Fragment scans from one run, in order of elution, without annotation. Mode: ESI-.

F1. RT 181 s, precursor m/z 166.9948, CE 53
**++, 10-40%** 91.9922; 101.5733; 101.2045; 146.1885; 130.6216; 70.2087; 63.5095; 87.2697; 56.0983; 61.7221; 52.7838
**+++, >40%** 68.9959

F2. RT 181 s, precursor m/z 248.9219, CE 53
**++, 10-40%** 79.9088
**+++, >40%** 99.9269; 183.2189; 79.0295

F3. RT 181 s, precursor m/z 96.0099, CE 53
**++, 10-40%** 96.0103; 61.5904
**+++, >40%** 68.0142; 50.0035

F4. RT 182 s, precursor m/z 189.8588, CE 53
**++, 10-40%** 142.5783; 68.9700; 97.4281; 83.4626; 81.7463; 60.4994
**+++, >40%** 61.9884

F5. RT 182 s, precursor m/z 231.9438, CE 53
**+, <10%** 55.9003; 52.9782
**++, 10-40%** 99.9269; 122.9283; 115.9228; 157.0985; 91.9929
**+++, >40%** 61.9883

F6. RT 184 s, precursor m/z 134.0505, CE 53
**++, 10-40%** 79.9580; 107.0382
**+++, >40%** 80.9658; 134.0500

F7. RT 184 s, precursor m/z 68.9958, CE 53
**+++, >40%** 55.8020

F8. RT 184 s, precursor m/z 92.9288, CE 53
**++, 10-40%** 64.0067
**+++, >40%** 65.0145; 92.9288; 65.9985

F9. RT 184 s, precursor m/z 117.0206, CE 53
**++, 10-40%** 117.0210; 90.0112
**+++, >40%** 99.9268; 73.0297

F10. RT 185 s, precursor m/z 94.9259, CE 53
**++, 10-40%** 57.6764; 63.1103; 65.9631; 58.6412
**+++, >40%** 94.9261; 79.9580; 84.6799; 82.2144

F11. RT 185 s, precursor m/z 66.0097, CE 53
**+, <10%** 63.4313; 50.5567
**+++, >40%** 66.0099

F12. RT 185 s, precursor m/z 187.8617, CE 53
**++, 10-40%** 91.9925; 124.1519; 82.0606; 86.0131; 111.9882; 59.9162
**+++, >40%** 61.9884; 141.8694; 159.8800

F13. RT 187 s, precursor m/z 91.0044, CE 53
**+++, >40%** 60.9913; 59.3391; 69.4943; 67.2683; 60.7732; 52.5044; 53.0790

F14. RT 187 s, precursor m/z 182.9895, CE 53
**++, 10-40%** 112.9871
**+++, >40%** 68.9959

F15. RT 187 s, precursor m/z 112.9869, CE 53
**+, <10%** 112.9873
**+++, >40%** 68.9958

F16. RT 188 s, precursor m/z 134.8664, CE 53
**+, <10%** 73.9043; 73.8984; 62.9517; 55.9331; 58.9573; 58.0620
**++, 10-40%** 92.0264; 99.9268; 91.9916; 65.0144
**+++, >40%** 134.8669

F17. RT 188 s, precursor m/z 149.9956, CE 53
**+++, >40%** 122.8183; 71.1344; 92.6868

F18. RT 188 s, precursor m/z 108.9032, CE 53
**+++, >40%** 91.9909; 82.1982; 70.8192

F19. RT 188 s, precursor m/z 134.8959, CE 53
**++, 10-40%** 91.9867; 59.0808; 57.0248; 55.0750
**+++, >40%** 92.0263; 134.8963; 91.9919; 65.0146; 99.9266

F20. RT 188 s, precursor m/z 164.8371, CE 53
**++, 10-40%** 118.0903; 134.8870; 63.9928
**+++, >40%** 61.9884; 91.9907

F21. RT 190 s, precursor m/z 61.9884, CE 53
**+++, >40%** 61.9884

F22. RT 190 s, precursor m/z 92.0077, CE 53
**+++, >40%** 80.8199; 85.8807; 86.6858; 53.4405; 88.1276; 89.8500

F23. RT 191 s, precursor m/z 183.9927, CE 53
**+, <10%** 137.9064; 103.0567; 59.9033
**++, 10-40%** 113.9903; 112.9871
**+++, >40%** 68.9958; 69.9992

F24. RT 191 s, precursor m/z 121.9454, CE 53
**+, <10%** 91.9907; 100.8369; 51.9878; 76.6786; 73.3227; 59.5763; 66.7788; 57.3752
**+++, >40%** 61.9883

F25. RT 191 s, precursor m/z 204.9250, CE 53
**++, 10-40%** 91.9931; 91.9883; 175.9935; 162.1133
**+++, >40%** 61.9884

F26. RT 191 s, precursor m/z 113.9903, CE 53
**+++, >40%** 91.9918; 68.9960; 69.9994; 87.8894

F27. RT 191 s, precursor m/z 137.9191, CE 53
**++, 10-40%** 81.8776; 86.6835; 99.3501; 115.8668; 126.5706; 86.3478; 56.5843; 57.5161
**+++, >40%** 61.9885

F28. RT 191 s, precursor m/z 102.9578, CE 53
**++, 10-40%** 93.0554; 50.9786; 54.9905
**+++, >40%** 59.0138

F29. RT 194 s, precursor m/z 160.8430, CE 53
**++, 10-40%** 91.9926; 119.8925; 137.1258; 104.0889
**+++, >40%** 160.8436

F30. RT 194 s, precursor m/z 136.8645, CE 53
**++, 10-40%** 91.9892; 91.9951; 65.9986; 83.0101
**+++, >40%** 136.8644

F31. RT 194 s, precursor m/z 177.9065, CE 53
**++, 10-40%** 91.9896; 148.6136; 169.7700; 85.0837; 85.8173; 51.6101
**+++, >40%** 61.9883

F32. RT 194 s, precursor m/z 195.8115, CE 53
**++, 10-40%** 91.9925; 101.6227; 130.6328; 83.7944; 123.8194; 98.7831; 100.3907; 61.9884; 77.6263; 86.2299; 73.1514; 109.1535
**+++, >40%** 160.8434

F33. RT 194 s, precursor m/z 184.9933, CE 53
**++, 10-40%** 150.1445; 177.1225; 81.8937; 63.0643; 53.8935
**+++, >40%** 68.9960; 91.9913

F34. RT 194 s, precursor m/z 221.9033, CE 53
**+++, >40%** 129.4755; 97.1758; 125.6755; 63.1071; 168.4035; 83.0109; 196.3518; 100.0127; 58.8197

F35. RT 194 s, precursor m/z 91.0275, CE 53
**+++, >40%** 70.3253; 70.1041; 56.9233; 69.5613; 81.8535; 76.8139; 61.5123; 67.2914; 53.5150; 52.1069; 61.8062

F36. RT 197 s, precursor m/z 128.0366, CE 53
**+, <10%** 96.1403; 63.5478; 54.0725
**++, 10-40%** 91.7609
**+++, >40%** 128.0368

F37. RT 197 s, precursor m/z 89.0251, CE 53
**+, <10%** 78.6908; 65.8904; 64.6569; 56.9004
**+++, >40%** 89.0252

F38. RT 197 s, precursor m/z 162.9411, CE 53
**+, <10%** 91.9904; 109.0174
**+++, >40%** 61.9884

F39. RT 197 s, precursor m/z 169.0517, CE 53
**+++, >40%** 85.0300; 169.0520; 83.0145; 91.9905

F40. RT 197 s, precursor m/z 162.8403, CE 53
**+, <10%** 140.2218; 63.5101; 156.7014; 151.6011; 96.3686; 53.7347
**++, 10-40%** 162.8409
**+++, >40%** 61.9884

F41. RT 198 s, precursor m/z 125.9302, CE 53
**+++, >40%** 125.9310; 106.8147; 101.2305; 114.5818; 59.6805; 61.5224

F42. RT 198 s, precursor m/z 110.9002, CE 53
**+++, >40%** 78.9593; 70.9607; 62.0835

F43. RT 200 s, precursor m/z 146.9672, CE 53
**+++, >40%** 61.9884

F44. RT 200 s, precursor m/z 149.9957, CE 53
**++, 10-40%** 130.9250; 132.8838; 104.0257; 76.0828
**+++, >40%** 149.9961; 106.0061

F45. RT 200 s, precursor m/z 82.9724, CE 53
**+++, >40%** 67.6482; 54.5307; 60.5035

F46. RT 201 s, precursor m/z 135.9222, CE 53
**+, <10%** 65.9986; 91.9939; 116.0835
**++, 10-40%** 91.9888
**+++, >40%** 61.9883

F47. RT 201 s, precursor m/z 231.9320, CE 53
**+, <10%** 166.0094; 119.0342
**++, 10-40%** 99.9265
**+++, >40%** 61.9883

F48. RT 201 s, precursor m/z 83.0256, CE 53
**++, 10-40%** 75.6116
**+++, >40%** 83.0256

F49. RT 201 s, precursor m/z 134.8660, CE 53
**++, 10-40%** 92.0261; 99.9268; 91.9897; 65.0146; 87.0412; 67.9829; 70.9184
**+++, >40%** 134.8669

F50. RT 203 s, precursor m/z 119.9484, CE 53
**+++, >40%** 61.9884

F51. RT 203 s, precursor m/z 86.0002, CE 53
**+, <10%** 58.2497; 61.5537; 73.9792
**+++, >40%** 86.0001

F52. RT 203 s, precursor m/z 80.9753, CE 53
**+++, >40%** 53.3486; 59.2972

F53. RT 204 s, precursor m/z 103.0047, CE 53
**++, 10-40%** 78.3761; 91.9899; 91.2402
**+++, >40%** 59.0138; 61.9884

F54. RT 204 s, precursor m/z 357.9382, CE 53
**+, <10%** 200.0947; 99.9482
**++, 10-40%** 91.9930
**+++, >40%** 61.9883

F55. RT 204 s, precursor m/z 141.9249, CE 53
**++, 10-40%** 61.9884; 109.9356; 91.9925; 91.9874; 139.0406; 74.0534
**+++, >40%** 99.9272

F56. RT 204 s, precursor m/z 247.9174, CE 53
**+, <10%** 172.0869; 203.1452
**++, 10-40%** 91.9918; 113.1166
**+++, >40%** 61.9884

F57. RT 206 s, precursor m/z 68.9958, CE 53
**+++, >40%** 67.4514; 63.0481; 64.0054; 61.6688

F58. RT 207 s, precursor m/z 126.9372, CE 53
**++, 10-40%** 63.9927; 59.9660
**+++, >40%** 82.9466; 91.9902

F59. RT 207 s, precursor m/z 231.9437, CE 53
**+, <10%** 146.9669; 99.9271; 200.0816
**+++, >40%** 61.9884

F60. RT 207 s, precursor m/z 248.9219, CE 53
**++, 10-40%** 91.9902; 61.9883; 53.9855
**+++, >40%** 99.9268

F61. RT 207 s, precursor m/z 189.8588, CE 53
**++, 10-40%** 143.8663; 161.8771; 182.2315; 120.1627; 57.0256
**+++, >40%** 61.9883; 91.9905

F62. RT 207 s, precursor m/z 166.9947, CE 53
**++, 10-40%** 81.9318; 110.0505; 52.9036; 79.9742
**+++, >40%** 68.9958; 91.9903

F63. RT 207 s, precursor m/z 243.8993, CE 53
**+, <10%** 179.3729; 121.3810; 144.5969; 130.4169; 51.8714; 52.1037
**++, 10-40%** 91.9887; 91.9936
**+++, >40%** 61.9883

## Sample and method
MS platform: Thermo Q Exactive Orbitrap
Run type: blank
Data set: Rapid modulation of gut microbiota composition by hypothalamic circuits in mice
